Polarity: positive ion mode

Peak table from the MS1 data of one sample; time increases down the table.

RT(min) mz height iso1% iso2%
0.05 255.010 4.0e3 - -
0.06 220.023 6.5e3 - -
0.07 218.971 3.7e3 - -
0.07 202.010 2.9e3 - -
0.08 255.942 8.2e3 - -
0.09 255.945 8.7e3 - -
0.12 255.942 9.5e3 - -
0.14 126.993 4.1e3 - -
0.18 255.945 9.1e3 - -
0.18 146.975 3.7e3 - -
0.18 137.968 3.4e3 - -
0.19 301.073 2.9e3 25 -
0.21 231.904 5.4e3 - -
0.21 231.907 5.4e3 - -
0.21 202.013 4.1e3 - -
0.22 126.988 5.1e3 - -
0.22 249.918 2.7e3 - -
0.22 272.933 5.6e3 - -
0.23 271.916 3.8e3 - -
0.24 325.922 3.1e3 - -
0.25 255.010 4.0e3 - -
0.25 218.971 4.0e3 - -
0.25 216.083 3.0e3 - -
0.26 273.955 1.4e4 - -
0.26 218.974 4.8e3 - -
0.26 279.907 3.7e3 - -
0.26 241.976 3.6e3 - -
0.26 279.092 6.2e3 - -
0.27 220.023 7.2e3 - -
0.28 144.998 4.2e3 - -
0.29 146.162 5.3e3 - -
0.29 230.889 3.9e3 - -
0.30 129.138 3.4e3 - -
0.30 309.939 2.7e3 - -
0.30 257.975 1.8e4 - -
0.30 255.942 1.3e4 - -
0.30 146.028 1.1e4 - -
0.30 171.099 8.5e3 - -
0.30 126.996 8.3e3 - -
0.30 168.564 5.7e3 - -
0.30 204.044 5.6e3 - -
0.30 186.034 5.4e3 - -
0.30 199.611 5.2e3 - -
0.30 159.557 5.0e3 - -
0.31 239.966 1.3e4 - -
0.31 198.938 1.1e4 - -
0.31 323.090 7.2e3 - -
0.31 73.530 5.2e3 - -
0.31 216.950 4.8e3 - -
0.31 299.039 1.7e4 - -
0.31 317.051 6.1e3 - -
0.32 129.100 1.6e4 - -
0.32 295.150 9.9e3 - -
0.32 291.156 7.8e3 - -
0.33 475.075 1.8e4 - -
0.33 387.170 1.8e4 - -
0.33 679.041 1.7e4 - -
0.33 563.129 1.7e4 - -
0.33 495.142 1.7e4 - -
0.33 389.021 1.6e4 - -
0.33 404.995 1.5e4 - -
0.33 555.261 1.4e4 - -
0.33 571.237 1.3e4 - -
0.33 656.055 1.2e4 - -
0.33 597.199 5.2e3 - -
0.33 291.010 1.8e4 - -
0.33 158.962 1.6e4 - -
0.33 360.998 1.6e4 - -
0.33 614.982 1.1e4 - -
0.33 604.037 1.0e4 - -
0.33 598.838 7.6e3 - -
0.34 180.073 8.6e3 - -
0.34 180.903 1.8e4 - -
0.34 196.877 1.6e4 - -
0.34 212.849 5.8e3 - -
0.35 296.065 1.6e4 - -
0.35 164.928 1.4e4 - -
0.35 201.931 4.0e3 - -
0.35 318.129 1.4e4 - -
0.35 169.984 1.3e4 - -
0.35 263.012 1.2e4 - -
0.35 398.836 1.1e4 - -
0.35 425.880 9.2e3 - -
0.35 93.043 9.0e3 - -
0.35 382.865 7.4e3 - -
0.35 409.903 7.2e3 - -
0.35 326.013 6.3e3 - -
0.35 518.798 6.0e3 - -
0.35 170.089 6.0e3 - -
0.35 358.183 5.9e3 - -
0.35 152.029 5.7e3 - -
0.35 151.046 5.4e3 - -
0.35 112.084 5.3e3 - -
0.35 188.089 5.2e3 - -
0.35 155.041 5.1e3 - -
0.35 290.082 4.8e3 - -
0.35 534.775 4.7e3 - -
0.35 300.116 3.5e3 - -
0.35 638.756 3.5e3 - -
0.35 83.058 3.4e3 - -
0.35 654.733 3.3e3 - -
0.35 502.827 2.8e3 - -
0.36 198.083 1.7e4 - -
0.36 272.122 9.5e3 - -
0.36 202.069 8.0e3 - -
0.36 320.976 7.3e3 - -
0.36 232.079 5.8e3 - -
0.36 185.959 5.7e3 - -
0.36 353.053 4.3e3 - -
0.36 95.057 3.8e3 - -
0.36 124.998 3.6e3 - -
0.36 451.996 3.5e3 - -
0.36 201.085 3.4e3 - -
0.36 211.069 2.9e3 - -
0.36 250.090 1.7e4 - -
0.36 266.120 1.7e4 - -
0.36 102.053 1.4e4 - -
0.36 220.078 1.4e4 - -
0.36 113.068 8.3e3 - -
0.36 304.999 7.8e3 - -
0.36 298.993 6.3e3 - -
0.36 366.073 5.0e3 - -
0.36 166.050 4.4e3 - -
0.36 440.931 4.1e3 - -
0.36 115.084 3.9e3 - -
0.36 312.025 3.1e3 - -
0.36 315.152 3.1e3 - -
0.36 252.107 3.1e3 - -
0.37 248.113 1.9e4 - -
0.37 381.961 1.7e4 - -
0.37 266.124 1.7e4 - -
0.37 380.096 1.2e4 - -
0.37 283.985 8.1e3 - -
0.37 365.113 6.0e3 - -
0.37 298.137 3.9e3 - -
0.37 497.059 3.8e3 - -
0.37 424.959 3.5e3 - -
0.37 464.049 3.4e3 - -
0.37 126.020 3.2e3 - -
0.37 97.026 3.1e3 - -
0.37 414.975 1.9e4 7 -
0.37 129.064 1.7e4 - -
0.37 186.074 8.3e3 - -
0.37 430.966 7.4e3 - -
0.37 414.811 6.1e3 - -
0.37 496.807 5.7e3 - -
0.37 345.105 4.3e3 - -
0.37 354.865 4.2e3 - -
0.37 80.972 4.0e3 - -
0.37 730.237 3.8e3 - -
0.37 474.824 3.8e3 - -
0.38 348.069 1.8e4 - -
0.38 568.188 1.5e4 - -
0.38 138.053 1.1e4 - -
0.38 349.972 8.8e3 - -
0.38 398.841 8.7e3 - -
0.38 354.077 8.4e3 - -
0.38 512.781 8.0e3 - -
0.38 417.199 5.2e3 - -
0.38 392.823 5.0e3 - -
0.38 376.847 4.8e3 - -
0.38 527.158 4.7e3 - -
0.38 528.758 4.2e3 - -
0.38 446.039 4.1e3 - -
0.38 370.836 3.9e3 - -
0.38 587.979 2.9e3 - -
0.38 648.716 2.7e3 - -
0.38 326.954 1.1e4 - -
0.38 275.162 1.0e4 - -
0.38 371.952 9.4e3 - -
0.38 70.063 8.8e3 - -
0.38 406.136 8.7e3 16 -
0.38 139.086 8.2e3 - -
0.38 584.161 6.7e3 26 -
0.38 332.988 6.1e3 - -
0.38 212.999 6.1e3 - -
0.38 387.926 4.2e3 - -
0.38 409.041 3.1e3 - -
0.38 491.916 3.0e3 - -
0.39 144.099 1.6e4 - -
0.39 517.263 1.4e4 23 -
0.39 169.095 1.2e4 - -
0.39 177.005 6.6e3 - -
0.39 314.084 6.5e3 - -
0.39 689.214 5.5e3 - -
0.39 422.111 5.3e3 - -
0.39 330.054 4.7e3 - -
0.39 206.100 4.1e3 - -
0.39 394.070 3.6e3 - -
0.39 360.225 3.2e3 - -
0.39 358.022 2.8e3 - -
0.40 371.113 1.9e4 - -
0.40 153.100 1.9e4 - -
0.40 327.067 1.5e4 - -
0.40 260.113 1.4e4 - -
0.40 150.075 1.3e4 - -
0.40 194.046 1.2e4 - -
0.40 378.081 1.1e4 15 -
0.40 333.169 1.0e4 - -
0.40 361.183 8.6e3 - -
